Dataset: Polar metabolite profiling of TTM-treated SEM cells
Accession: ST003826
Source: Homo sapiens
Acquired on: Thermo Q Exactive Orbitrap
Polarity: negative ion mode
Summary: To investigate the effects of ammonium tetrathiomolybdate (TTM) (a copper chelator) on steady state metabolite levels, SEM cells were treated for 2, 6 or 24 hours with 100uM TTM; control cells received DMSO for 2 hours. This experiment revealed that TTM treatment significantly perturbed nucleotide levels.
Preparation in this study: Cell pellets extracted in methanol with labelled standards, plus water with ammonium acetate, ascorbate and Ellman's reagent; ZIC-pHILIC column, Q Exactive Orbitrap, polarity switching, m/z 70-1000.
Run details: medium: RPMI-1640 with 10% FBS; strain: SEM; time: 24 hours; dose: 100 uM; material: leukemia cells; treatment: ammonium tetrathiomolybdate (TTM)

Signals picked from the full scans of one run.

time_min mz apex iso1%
9.07 391.068 6.3e5 -
9.07 323.042 3.9e5 -
9.07 167.993 2.6e5 -
9.07 375.074 1.9e5 -
9.09 419.063 3.0e6 15
9.09 165.019 2.4e6 11
9.09 375.056 1.1e6 -
9.09 363.093 1.0e6 -
9.09 208.054 7.5e5 -
9.09 435.058 6.9e5 -
9.09 436.077 5.9e5 -
9.09 236.019 5.0e5 -
9.09 293.032 4.4e5 -
9.09 125.900 3.3e5 -
9.09 423.114 3.0e5 -
9.09 310.085 2.5e5 -
9.09 440.047 2.1e5 -
9.09 191.056 2.0e5 -
9.11 184.025 2.0e6 -
9.11 397.025 5.6e5 -
9.11 240.014 3.2e5 -
9.11 509.094 2.3e5 -
9.13 218.066 6.9e5 -
9.13 178.035 4.3e5 -
9.15 426.936 3.3e6 -
9.15 306.051 3.1e6 -
9.15 259.984 3.0e6 -
9.15 437.074 2.5e6 -
9.15 276.987 2.1e6 -
9.15 138.986 1.6e6 -
9.15 266.087 1.6e6 -
9.15 260.992 1.4e6 -
9.15 497.095 1.1e6 -
9.15 350.974 1.1e6 -
9.15 379.068 9.5e5 -
9.15 113.035 8.0e5 -
9.15 407.063 6.8e5 -
9.15 185.081 3.6e5 -
9.15 361.058 3.4e5 -
9.15 384.057 3.1e5 -
9.15 230.066 2.9e5 -
9.15 496.098 2.5e5 -
9.15 164.035 2.5e5 -
9.15 290.087 2.4e5 -
9.17 341.108 1.4e6 -
9.17 346.991 4.0e5 -
9.17 179.035 2.0e5 -
9.19 114.019 7.0e5 -
9.19 374.090 3.5e5 -
9.19 183.049 2.6e5 -
9.19 290.059 2.2e5 -
9.19 155.046 2.1e5 -
9.21 131.046 2.9e6 -
9.21 95.980 1.0e6 -
9.21 136.040 5.9e5 -
9.21 166.051 4.5e5 -
9.21 275.021 3.9e5 -
9.21 188.028 3.3e5 -
9.21 325.020 3.3e5 -
9.21 349.095 2.6e5 -
9.21 495.079 2.6e5 -
9.23 261.072 2.7e6 10
9.23 96.977 6.4e5 -
9.23 236.049 5.2e5 -
9.23 475.002 3.9e5 -
9.23 194.038 2.8e5 -
9.23 314.088 2.7e5 -
9.23 354.046 2.5e5 -
9.25 166.054 1.2e6 -
9.25 172.957 8.8e5 -
9.25 123.902 7.8e5 -
9.25 186.004 7.0e5 -
9.25 353.053 6.0e5 -
9.25 139.003 5.3e5 -
9.25 151.024 3.8e5 -
9.25 420.114 3.7e5 -
9.25 154.947 2.6e5 -
9.25 425.093 2.3e5 -
9.27 188.056 2.3e6 -
9.27 169.014 2.1e6 -
9.27 168.030 1.6e6 -
9.27 76.970 9.9e5 -
9.27 255.050 7.8e5 -
9.27 288.072 7.3e5 -
9.27 379.108 5.0e5 -
9.27 310.056 2.3e5 -
9.31 237.124 5.2e5 -
9.31 235.170 2.8e5 -
9.31 431.083 2.3e5 -
9.32 111.008 7.5e5 -
9.32 180.030 6.7e5 -
9.32 348.056 4.3e5 -
9.32 179.035 2.3e5 -
9.34 295.884 2.9e6 -
9.34 169.991 2.4e6 -
9.34 259.984 2.4e6 -
9.34 297.882 2.3e6 -
9.34 426.937 2.1e6 -
9.34 152.988 1.6e6 -
9.34 276.987 1.6e6 -
9.34 138.986 1.5e6 -
9.34 394.991 1.4e6 -
9.34 350.975 1.3e6 -
9.34 155.000 1.1e6 -
9.34 295.047 9.2e5 -
9.34 260.992 9.2e5 -
9.34 231.062 7.2e5 -
9.34 299.880 5.5e5 -
9.34 154.051 2.5e5 -
9.34 294.179 2.0e5 -
9.36 283.264 5.3e5 -
9.36 227.201 3.1e5 -
9.36 436.109 2.1e5 -
9.38 288.083 9.3e5 -
9.38 283.045 4.5e5 -
9.38 242.030 4.0e5 -
9.38 159.066 2.5e5 -
9.38 185.969 2.3e5 -
9.38 369.046 2.0e5 -
9.40 479.103 2.1e5 -
9.42 296.098 4.7e5 -
9.42 294.082 2.8e5 -
9.42 433.098 2.0e5 -
9.44 229.976 3.4e6 -
9.44 328.067 5.4e5 -
9.44 460.960 4.7e5 -
9.44 420.095 4.3e5 -
9.44 374.072 3.6e5 -
9.44 103.040 3.2e5 -
9.44 355.067 2.7e5 -
9.44 175.061 2.7e5 -
9.44 163.113 2.6e5 -
9.44 447.077 2.6e5 -
9.44 198.954 2.4e5 -
9.46 257.981 3.5e6 -
9.46 337.077 1.6e6 -
9.46 273.061 1.6e6 -
9.46 168.030 1.2e6 -
9.46 291.072 1.1e6 -
9.46 396.970 1.1e6 -
9.46 393.103 9.3e5 -
9.46 204.023 8.9e5 -
9.46 448.077 6.7e5 -
9.46 190.072 6.6e5 -
9.46 167.035 5.9e5 -
9.46 210.040 5.8e5 -
9.46 222.004 4.9e5 -
9.46 330.083 4.8e5 -
9.46 215.056 3.7e5 -
9.46 100.985 3.7e5 -
9.46 333.082 3.6e5 -
9.46 463.108 3.3e5 -
9.46 268.046 3.1e5 -
9.46 183.012 3.0e5 -
9.46 360.093 3.0e5 -
9.48 449.074 2.5e6 17
9.48 381.104 2.3e6 -
9.48 309.046 1.6e6 -
9.48 356.062 1.1e6 -
9.48 348.093 1.0e6 -
9.48 301.056 8.7e5 -
9.48 318.083 6.6e5 -
9.48 254.066 6.4e5 -
9.48 535.026 5.4e5 -
9.48 185.986 5.3e5 -
9.48 348.074 5.1e5 -
9.48 178.014 4.7e5 -
9.48 479.084 4.7e5 -
9.48 124.988 4.7e5 -
9.48 421.099 4.1e5 -
9.48 202.011 4.0e5 -
9.48 373.078 3.6e5 -
9.48 310.056 3.5e5 -
9.48 364.058 3.5e5 -
9.48 285.061 3.4e5 -
9.48 345.082 3.3e5 -
9.48 260.041 3.2e5 -
9.48 240.998 3.2e5 -
9.48 151.040 3.2e5 -
9.48 163.073 3.1e5 -
9.48 390.104 3.0e5 -
9.48 260.077 3.0e5 -
9.48 403.088 2.8e5 -
9.50 317.051 1.9e6 15
9.50 270.061 6.7e5 -
9.50 320.070 5.8e5 -
9.50 381.067 5.4e5 -
9.50 282.061 5.4e5 -
9.50 124.004 4.2e5 -
9.50 281.030 3.9e5 -
9.50 312.072 3.8e5 -
9.50 325.067 3.8e5 -
9.50 235.036 3.6e5 -
9.50 362.072 3.5e5 -
9.50 109.029 3.5e5 -
9.50 465.087 3.1e5 -
9.50 264.044 3.1e5 -
9.50 370.077 3.0e5 -
9.50 213.004 2.7e5 -
9.52 198.040 3.3e6 9
